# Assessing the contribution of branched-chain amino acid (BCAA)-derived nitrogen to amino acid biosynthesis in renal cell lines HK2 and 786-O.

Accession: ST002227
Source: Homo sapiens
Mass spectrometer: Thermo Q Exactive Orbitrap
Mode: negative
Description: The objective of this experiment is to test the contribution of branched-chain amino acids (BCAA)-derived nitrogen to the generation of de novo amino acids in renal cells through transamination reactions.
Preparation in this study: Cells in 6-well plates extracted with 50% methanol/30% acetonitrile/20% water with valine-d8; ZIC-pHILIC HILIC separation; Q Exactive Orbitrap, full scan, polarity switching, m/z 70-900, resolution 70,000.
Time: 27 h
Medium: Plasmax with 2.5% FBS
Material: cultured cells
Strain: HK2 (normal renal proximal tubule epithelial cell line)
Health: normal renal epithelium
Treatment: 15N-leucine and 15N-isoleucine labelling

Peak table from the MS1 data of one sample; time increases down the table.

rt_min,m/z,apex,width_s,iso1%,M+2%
12.31,513.821,1.6e5,17,-,-
12.31,189.003,1.6e5,11,-,-
12.31,214.882,1.4e5,24,-,-
12.31,156.936,1.2e5,17,-,-
12.31,174.943,1.1e5,21,-,-
12.31,194.963,1.1e5,11,-,-
12.31,237.902,8.1e4,11,-,-
12.33,394.845,6.6e5,20,-,-
12.33,234.913,3.5e5,25,-,-
12.33,256.917,1.6e5,12,-,-
12.33,185.902,1.5e5,35,-,-
12.33,180.899,9.8e4,15,-,-
12.33,132.946,9.3e4,19,-,-
12.33,336.876,8.1e4,17,-,-
12.33,412.868,6.1e4,18,-,-
12.35,96.966,8.7e5,17,-,-
12.35,608.835,2.6e5,30,-,-
12.35,330.870,2.4e5,26,-,-
12.35,176.942,2.0e5,38,-,-
12.35,194.959,1.4e5,23,-,-
12.35,526.823,1.4e5,17,-,-
12.35,315.879,1.3e5,15,-,-
12.35,211.133,9.8e4,11,-,-
12.35,88.004,9.8e4,20,-,-
12.35,611.143,9.5e4,15,-,-
12.35,294.905,9.1e4,18,-,-
12.35,194.872,5.7e4,24,-,-
12.37,266.967,5.6e5,16,-,-
12.37,535.036,2.9e5,11,31,-
12.37,194.919,2.8e5,20,-,-
12.37,194.972,1.9e5,13,-,-
12.37,276.894,1.7e5,19,-,-
12.37,176.911,1.6e5,22,-,-
12.37,374.846,1.1e5,10,-,-
12.37,325.873,1.1e5,15,-,-
12.37,392.857,1.0e5,14,-,-
12.37,316.876,1.0e5,15,-,-
12.37,346.055,8.5e4,7,-,-
12.39,96.979,5.2e5,10,-,-
12.39,427.018,3.1e5,30,-,-
12.39,241.011,1.1e5,9,-,-
12.39,364.943,1.0e5,6,-,-
12.39,201.975,8.3e4,31,-,-
12.41,96.973,8.7e5,12,-,-
12.41,96.977,2.9e5,24,-,-
12.41,163.061,8.7e4,7,-,-
12.41,133.087,8.1e4,13,-,-
12.41,264.160,8.0e4,39,-,-
12.41,404.052,6.9e4,24,-,-
12.43,138.019,6.1e5,342,-,-
12.43,145.123,2.5e5,294,-,-
12.43,135.081,1.3e5,25,-,-
12.45,402.994,6.0e5,10,-,-
12.45,587.028,2.7e5,9,30,-
12.45,685.005,1.8e5,10,41,-
12.45,142.050,8.7e4,299,-,-
12.45,282.518,8.7e4,11,-,-
12.45,631.798,7.6e4,16,-,-
12.45,105.055,7.1e4,15,-,-
12.45,266.958,6.9e4,9,-,-
12.47,282.020,5.4e5,9,-,-
12.47,132.030,3.3e5,11,-,-
12.47,532.840,3.0e5,60,-,-
12.47,127.076,1.6e5,26,-,-
12.47,289.032,1.3e5,12,-,-
12.47,273.012,1.0e5,9,-,-
12.47,338.988,9.2e4,18,-,-
12.49,176.032,1.3e5,8,-,-
12.51,175.035,4.3e5,13,-,-
12.51,196.928,9.8e4,68,-,-
12.51,194.868,9.8e4,9,-,-
12.51,363.124,7.4e4,20,-,-
12.51,96.987,7.0e4,15,-,-
12.54,103.999,5.8e5,77,-,-
12.54,125.900,2.4e5,19,-,-
12.54,200.986,1.4e5,43,-,-
12.54,624.800,1.0e5,29,-,-
12.54,335.101,7.5e4,15,-,-
12.54,691.777,7.1e4,28,-,-
12.54,161.045,6.7e4,11,-,-
12.54,140.071,6.5e4,14,-,-
12.54,195.050,6.4e4,13,-,-
12.54,582.809,6.0e4,20,-,-
12.56,168.981,4.8e5,13,-,-
12.56,96.980,4.1e5,19,-,-
12.56,297.046,1.8e5,294,-,-
12.56,176.929,1.6e5,11,-,-
12.56,289.115,1.2e5,8,-,-
12.56,680.786,8.0e4,14,-,-
12.58,184.001,9.6e4,15,-,-
12.58,312.890,9.2e4,6,-,-
12.58,153.071,7.9e4,9,-,-
12.58,89.037,6.2e4,15,-,-
12.60,114.019,1.7e5,295,-,-
12.60,156.005,1.1e5,15,-,-
12.60,110.024,9.8e4,13,-,-
12.60,213.185,9.2e4,10,-,-
12.60,195.936,6.4e4,20,-,-
12.60,668.814,6.1e4,13,-,-
12.60,111.045,5.6e4,13,-,-
12.62,149.009,2.7e5,13,-,-
12.62,434.863,2.6e5,65,-,-
12.62,728.793,1.5e5,41,-,-
12.62,112.015,1.1e5,10,-,-
12.62,382.550,7.9e4,5,-,-
12.62,222.764,7.0e4,6,-,-
12.62,572.788,5.6e4,13,-,-
12.64,536.067,2.0e5,10,14,-
12.64,196.932,1.9e5,35,-,-
12.64,209.030,1.6e5,16,-,-
12.64,135.945,1.4e5,44,-,-
12.64,118.998,1.0e5,8,-,-
12.64,362.050,8.5e4,6,-,-
12.64,112.985,8.2e4,15,-,-
12.64,642.789,6.6e4,23,-,-
12.66,170.996,5.4e5,73,-,-
12.66,271.999,1.1e5,9,-,-
12.66,224.762,6.2e4,5,-,-
12.66,118.051,6.0e4,19,-,-
12.68,425.080,2.8e5,9,-,-
12.68,294.871,1.9e5,34,-,-
12.68,114.936,8.7e4,16,-,-
12.68,679.804,7.0e4,9,-,-
12.68,654.761,6.8e4,15,-,-
12.70,80.012,2.6e5,113,-,-
12.70,180.899,1.1e5,30,-,-
12.70,110.975,9.0e4,49,-,-
12.70,319.043,6.4e4,5,-,-
12.72,125.900,2.1e5,15,-,-
12.72,75.009,6.4e4,13,-,-
12.72,414.886,5.6e4,13,-,-
12.74,121.029,6.6e5,9,-,-
12.74,356.999,2.7e5,10,-,-
12.74,336.886,2.1e5,93,-,-
12.74,239.059,1.1e5,14,-,-
12.74,265.147,9.7e4,30,-,-
12.74,249.170,9.7e4,285,-,-
12.74,95.976,8.9e4,35,-,-
12.74,548.805,6.6e4,15,-,-
12.74,646.782,6.3e4,28,-,-
12.76,259.022,7.4e5,10,9,-
12.76,196.941,1.0e5,25,-,-
12.79,94.993,9.4e4,13,-,-
12.81,138.970,6.2e5,8,-,-
12.81,198.893,4.9e5,47,-,-
12.81,179.884,2.2e5,49,-,-
12.81,76.970,1.6e5,16,-,-
12.81,116.035,1.3e5,71,-,-
12.83,275.088,2.7e5,10,-,-
12.83,96.009,2.5e5,21,-,-
12.83,96.957,1.6e5,16,-,-
12.83,135.971,1.3e5,24,-,-
12.83,276.085,1.1e5,9,-,-
12.83,325.065,1.0e5,11,-,-
12.83,356.989,9.1e4,10,-,-
12.83,96.950,7.5e4,13,-,-
12.83,212.889,7.4e4,20,-,-
12.83,461.026,6.4e4,8,-,-
12.83,180.981,6.4e4,24,-,-
12.85,286.069,3.3e5,11,-,-
12.85,96.972,3.1e5,10,-,-
12.85,402.046,3.0e5,8,-,-
12.85,742.066,8.6e4,11,55,-
12.85,96.987,5.8e4,5,-,-
12.87,129.092,6.4e5,8,-,-
12.87,500.985,4.3e5,10,42,13
12.87,158.943,2.1e5,178,-,-
12.87,80.965,2.0e5,49,-,-
12.87,403.008,1.9e5,11,-,-
12.87,98.967,1.7e5,65,-,-
12.87,554.822,1.6e5,34,-,-
12.87,146.045,1.4e5,13,-,-
12.87,112.040,1.2e5,43,-,-
12.87,219.186,8.4e4,8,-,-
12.87,219.183,6.4e4,8,-,-
12.89,96.979,1.9e5,23,-,-
12.89,125.899,1.8e5,28,-,-
12.89,145.050,7.9e4,34,-,-
12.89,116.071,6.3e4,6,-,-
12.91,652.799,1.6e5,34,-,-
12.91,176.889,1.1e5,40,-,-
12.91,296.819,8.4e4,29,-,-
12.91,674.780,6.8e4,24,-,-
12.91,403.045,6.8e4,9,-,-
12.93,456.846,1.1e5,67,-,-
12.93,489.075,8.2e4,10,-,-
12.93,118.918,7.0e4,6,-,-
12.93,180.882,6.3e4,19,-,-
12.93,332.890,5.9e4,6,-,-
12.93,570.786,5.7e4,14,-,-
12.96,194.900,8.5e5,54,-,-
12.96,450.828,7.7e4,23,-,-
12.96,403.991,7.2e4,16,-,-
12.96,140.966,6.1e4,14,-,-
12.96,414.804,5.9e4,15,-,-
12.98,354.838,3.2e5,38,26,-
12.98,289.067,1.7e5,9,-,-
12.98,196.885,1.7e5,23,-,-
12.98,338.066,1.1e5,9,-,-
12.98,387.044,5.7e4,8,-,-
